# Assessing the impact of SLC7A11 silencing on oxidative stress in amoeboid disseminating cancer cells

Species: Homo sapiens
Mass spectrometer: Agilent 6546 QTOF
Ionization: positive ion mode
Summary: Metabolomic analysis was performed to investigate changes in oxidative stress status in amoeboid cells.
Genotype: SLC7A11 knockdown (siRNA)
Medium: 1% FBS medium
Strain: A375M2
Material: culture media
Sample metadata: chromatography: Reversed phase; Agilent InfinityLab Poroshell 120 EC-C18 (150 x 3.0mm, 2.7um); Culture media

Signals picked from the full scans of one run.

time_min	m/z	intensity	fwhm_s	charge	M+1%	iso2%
4.97	626.077	5.7e3	16	-	-	-
4.99	113.007	1.0e4	27	-	-	-
4.99	499.131	6.4e3	21	-	-	-
4.99	269.052	6.0e3	17	-	-	-
5.00	128.070	3.9e4	26	1	14	-
5.00	167.080	1.7e4	24	-	-	-
5.00	262.127	1.4e4	6	-	-	-
5.00	620.968	1.2e4	23	-	-	-
5.00	240.132	9.2e3	6	-	-	-
5.00	642.947	8.5e3	26	-	-	-
5.00	173.011	7.9e3	11	-	-	-
5.00	112.038	7.2e3	25	-	-	-
5.00	329.063	6.8e3	26	-	-	-
5.00	171.075	5.6e3	22	-	-	-
5.02	128.985	3.8e4	14	-	-	-
5.02	110.974	3.3e4	13	-	-	-
5.02	275.060	3.1e4	32	-	-	-
5.02	143.080	2.8e4	26	-	-	-
5.02	213.085	2.5e4	26	1	14	-
5.02	235.117	2.1e4	10	1	13	-
5.02	429.028	1.3e4	19	1	31	-
5.02	220.035	1.2e4	34	-	-	-
5.02	116.070	1.2e4	7	-	-	-
5.02	488.969	1.0e4	26	-	-	-
5.02	115.086	9.1e3	10	-	-	-
5.02	593.932	8.9e3	30	-	-	-
5.02	255.095	8.0e3	9	-	-	-
5.02	100.075	7.1e3	9	-	-	-
5.02	174.990	7.1e3	13	-	-	-
5.02	203.101	6.9e3	25	-	-	-
5.02	111.054	6.5e3	12	-	-	-
5.02	227.101	6.4e3	11	-	-	-
5.02	114.054	6.3e3	16	-	-	-
5.02	102.045	6.2e3	21	-	-	-
5.02	364.156	5.6e3	16	-	-	-
5.04	281.122	3.7e4	10	1	14	-
5.04	226.043	2.7e4	32	1	14	-
5.04	466.986	2.4e4	24	1	13	-
5.04	218.938	1.5e4	73	-	-	-
5.04	385.132	1.5e4	12	-	-	-
5.04	418.877	1.3e4	18	-	-	-
5.04	290.121	1.2e4	21	-	-	-
5.04	420.105	1.2e4	15	-	-	-
5.04	101.038	1.1e4	21	-	-	-
5.04	374.914	1.1e4	64	-	-	-
5.04	358.043	1.0e4	12	-	-	-
5.04	332.039	9.6e3	15	1	23	-
5.04	396.992	9.2e3	29	1	31	-
5.04	631.187	8.9e3	13	1	38	-
5.04	439.953	8.4e3	40	-	-	-
5.04	198.961	7.5e3	32	-	-	-
5.04	139.023	7.4e3	8	-	-	-
5.04	404.127	6.2e3	17	-	-	-
5.05	108.080	3.2e4	19	1	13	-
5.05	417.970	2.8e4	26	1	18	-
5.05	135.067	1.8e4	23	-	-	-
5.05	219.016	1.7e4	11	-	-	-
5.05	313.148	1.1e4	14	-	-	-
5.05	118.040	1.0e4	14	-	-	-
5.05	118.071	9.1e3	22	-	-	-
5.05	401.994	8.3e3	20	-	-	-
5.05	166.065	8.0e3	17	-	-	-
5.05	266.032	7.6e3	26	-	-	-
5.05	664.930	7.4e3	27	-	-	-
5.05	290.959	7.3e3	12	-	-	-
5.05	473.001	7.2e3	22	-	-	-
5.05	423.081	7.2e3	15	1	32	-
5.05	220.944	6.8e3	21	-	-	-
5.05	615.915	6.6e3	22	-	-	-
5.05	566.194	6.4e3	14	1	57	-
5.05	252.142	5.6e3	59	-	-	-
5.07	363.152	2.7e4	15	-	-	-
5.07	286.174	2.6e4	7	1	18	-
5.07	401.099	2.3e4	16	1	23	-
5.07	100.990	2.1e4	14	-	-	-
5.07	137.086	2.0e4	27	-	-	-
5.07	380.012	1.4e4	27	-	-	-
5.07	450.115	1.3e4	20	-	-	-
5.07	332.190	9.7e3	8	-	-	-
5.07	599.041	9.7e3	14	1	34	-
5.07	577.062	9.6e3	19	1	27	-
5.07	344.056	6.9e3	14	-	-	-
5.07	434.139	5.9e3	14	-	-	-
5.09	112.050	3.6e4	25	-	-	-
5.09	220.027	2.5e4	26	1	14	-
5.09	310.058	2.3e4	15	1	22	-
5.09	288.970	8.8e3	33	-	-	-
5.09	206.011	7.4e3	21	-	-	-
5.09	451.010	6.5e3	22	-	-	-
5.09	164.069	5.8e3	16	-	-	-
5.09	294.080	5.8e3	14	-	-	-
5.10	582.172	1.1e4	14	-	-	-
5.10	571.952	1.1e4	28	1	21	-
5.10	352.159	7.0e3	10	-	-	-
5.14	122.059	9.3e3	16	-	-	-
5.15	250.054	6.5e3	23	-	-	-
5.17	204.121	2.6e4	9	1	12	-
5.19	150.055	3.6e4	19	-	-	-
5.19	433.937	9.5e3	35	-	-	-
5.20	199.070	1.3e4	26	-	-	-
5.22	130.085	3.8e4	13	1	8	-
5.22	258.106	9.4e3	31	-	-	-
5.22	662.030	8.4e3	15	-	-	-
5.22	227.138	6.9e3	10	-	-	-
5.22	199.106	6.8e3	12	-	-	-
5.22	110.096	6.7e3	11	-	-	-
5.24	181.096	4.0e4	13	-	-	-
5.24	112.075	6.8e3	17	-	-	-
5.24	153.065	6.8e3	15	-	-	-
5.24	316.122	6.4e3	16	-	-	-
5.25	294.140	4.0e4	15	-	-	-
5.25	486.068	1.8e4	14	1	21	-
5.25	214.926	1.1e4	27	-	-	-
5.25	147.111	8.9e3	14	-	-	-
5.25	609.898	6.8e3	36	-	-	-
5.25	508.048	6.0e3	13	-	-	-
5.25	326.916	5.6e3	9	-	-	-
5.27	254.148	1.4e4	15	-	-	-
5.29	104.052	3.2e4	9	-	-	-
5.30	102.054	2.0e4	10	-	-	-
5.30	363.967	1.0e4	9	-	-	-
5.30	922.009	7.4e3	10	-	-	-
5.30	294.151	5.8e3	9	-	-	-
5.32	295.143	6.6e3	16	-	-	-
5.32	129.101	5.6e3	23	-	-	-
5.34	330.200	1.5e4	33	-	-	-
5.34	566.842	1.2e4	84	-	-	-
5.37	298.868	8.0e3	45	-	-	-
5.39	280.088	1.4e4	43	-	-	-
5.39	229.153	9.6e3	38	1	19	-
5.42	374.903	1.3e4	63	-	-	-
5.42	246.933	7.1e3	50	-	-	-
5.44	180.929	1.4e4	42	1	21	-
5.44	196.915	9.9e3	59	-	-	-
5.45	428.826	2.5e4	48	-	-	-
5.45	218.888	9.6e3	51	-	-	-
5.45	376.891	8.3e3	63	-	-	-
5.47	116.940	2.2e4	40	-	-	-
5.47	170.099	2.0e4	23	1	13	-
5.49	127.085	8.0e3	26	-	-	-
5.50	102.925	2.0e4	53	-	-	-
5.50	237.083	2.0e4	32	1	13	-
5.50	140.949	8.7e3	32	-	-	-
5.52	169.104	1.6e4	28	-	-	-
5.52	214.926	1.6e4	22	-	-	-
5.52	372.869	8.1e3	79	-	-	-
5.52	414.838	5.6e3	40	-	-	-
5.54	230.889	7.9e3	38	-	-	-
5.57	588.822	1.1e4	90	-	-	-
5.57	922.002	1.1e4	51	1	26	-
5.57	117.930	9.3e3	28	-	-	-
5.57	398.873	6.3e3	55	-	-	-
5.57	394.850	5.9e3	58	-	-	-
5.59	330.926	9.1e3	20	-	-	-
5.59	252.864	6.3e3	20	-	-	-
5.60	198.939	2.0e4	43	-	-	-
5.60	215.101	1.4e4	24	-	-	-
5.60	368.873	7.2e3	23	-	-	-
5.60	626.776	5.9e3	18	-	-	-
5.62	236.898	3.4e4	52	-	-	-
5.62	352.908	7.4e3	26	-	-	-
5.62	236.909	5.7e3	8	-	-	-
5.64	176.970	3.5e4	38	-	-	-
5.64	154.964	5.8e3	29	-	-	-
5.65	258.880	7.5e3	36	-	-	-
5.65	198.961	6.2e3	36	-	-	-
5.67	450.809	8.4e3	47	-	-	-
5.69	604.789	7.9e3	46	-	-	-
5.69	626.768	6.0e3	46	-	-	-
5.74	224.905	5.6e3	33	-	-	-
5.80	412.860	3.3e4	56	1	6	-
5.82	565.935	8.8e3	25	-	-	-
5.82	676.750	5.7e3	17	-	-	-
5.84	202.923	1.7e4	65	-	-	-
5.84	676.748	5.8e3	26	-	-	-
5.85	352.015	1.1e4	27	-	-	-
5.85	214.927	1.0e4	14	-	-	-
5.85	347.014	8.5e3	26	1	33	-
5.87	367.992	3.3e4	24	-	-	-
5.87	456.825	1.4e4	39	-	-	-
5.87	170.056	1.1e4	17	-	-	-
5.87	374.908	1.0e4	20	-	-	-
5.89	499.085	1.5e4	22	1	23	-
5.89	330.033	1.3e4	44	-	-	-
5.89	543.953	1.0e4	27	-	-	-
5.89	440.859	1.0e4	53	-	-	-
5.90	610.804	1.2e4	44	-	-	-
5.90	170.048	1.0e4	38	-	-	-
5.90	477.104	9.9e3	21	1	27	-
5.90	263.195	8.3e3	22	-	-	-
5.90	521.973	7.3e3	44	-	-	-
5.90	323.123	7.0e3	21	-	-	-
5.92	383.958	1.2e4	24	-	-	-
5.92	285.176	1.1e4	19	-	-	-
5.92	332.022	6.6e3	38	-	-	-
5.92	462.841	5.9e3	38	-	-	-
5.92	200.075	5.9e3	45	-	-	-
5.94	434.842	2.1e4	50	-	-	-
5.94	432.235	1.1e4	19	1	29	-
5.94	389.974	1.1e4	26	-	-	-
